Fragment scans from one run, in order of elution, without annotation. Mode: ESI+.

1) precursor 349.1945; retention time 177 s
above 50% of base peak:
116.0691 / 152.0331 / 179.1067 / 194.9907 / 215.8990 / 234.9070 / 242.9031 / 305.1550 / 322.3743 / 330.8805

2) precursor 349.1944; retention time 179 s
above 50% of base peak:
110.0762 / 121.0618 / 137.0594 / 147.0924 / 172.8656 / 186.0851 / 211.9722 / 214.9176 / 281.8955 / 299.9108

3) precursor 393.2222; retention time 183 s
above 50% of base peak:
134.0059 / 136.0688 / 158.0897 / 194.0471 / 202.9491 / 234.9377 / 235.1421 / 259.0645 / 281.0943 / 365.1989

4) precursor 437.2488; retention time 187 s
above 50% of base peak:
153.0213 / 225.9681 / 236.9982 / 238.8985 / 255.1586 / 303.1387 / 325.8715 / 341.0028 / 370.8839 / 381.7281

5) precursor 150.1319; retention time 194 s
above 50% of base peak:
134.0953 / 135.1033
10-50%:
106.0627 / 120.0779 / 136.1040
below 10%:
91.0648 / 98.9528 / 115.0529 / 122.0991 / 133.0826

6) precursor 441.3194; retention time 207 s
above 50% of base peak:
185.1671 / 213.1585
10-50%:
115.0732 / 116.0713 / 182.1240 / 209.0591 / 229.1553 / 230.1579 / 283.0801 / 423.1687

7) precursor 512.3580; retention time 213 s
above 50% of base peak:
171.1122 / 284.1957
10-50%:
116.0709 / 143.1190 / 199.1836 / 229.1537 / 239.1743 / 249.1385 / 256.1992 / 285.1956

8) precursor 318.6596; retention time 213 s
above 50% of base peak:
120.0815
10-50%:
156.0745 / 159.0934 / 169.1079 / 203.0313 / 217.0002 / 227.0135 / 233.1110 / 291.1630 / 294.9754

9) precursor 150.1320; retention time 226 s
above 50% of base peak:
134.0961 / 135.1041
10-50%:
120.0793 / 136.1057
below 10%:
106.0648 / 108.0811 / 116.9295 / 121.0939 / 122.0842 / 132.0778

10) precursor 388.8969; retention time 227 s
above 50% of base peak:
120.0788
10-50%:
159.0888 / 170.0619 / 175.0815 / 237.1487 / 259.0329 / 342.1841 / 351.1996 / 371.8701 / 387.2466

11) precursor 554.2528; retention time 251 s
above 50% of base peak:
277.1794
10-50%:
137.0566 / 139.0424 / 249.1812 / 278.1825 / 351.2119 / 352.2199
below 10%:
169.1415 / 410.0117 / 418.0662

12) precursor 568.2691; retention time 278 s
above 50% of base peak:
277.1790
10-50%:
231.1701 / 249.1840 / 278.1830 / 351.2155 / 383.2431 / 384.2453
below 10%:
137.0595 / 147.1131 / 364.2357

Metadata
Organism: Acropora yongei
Instrument: maXis
Study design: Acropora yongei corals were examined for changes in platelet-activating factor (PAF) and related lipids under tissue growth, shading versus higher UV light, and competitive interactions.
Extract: 70% methanol
Material: coral tissue extract
Method: C18 UPLC, positive ESI, maXis Q-TOF
Study: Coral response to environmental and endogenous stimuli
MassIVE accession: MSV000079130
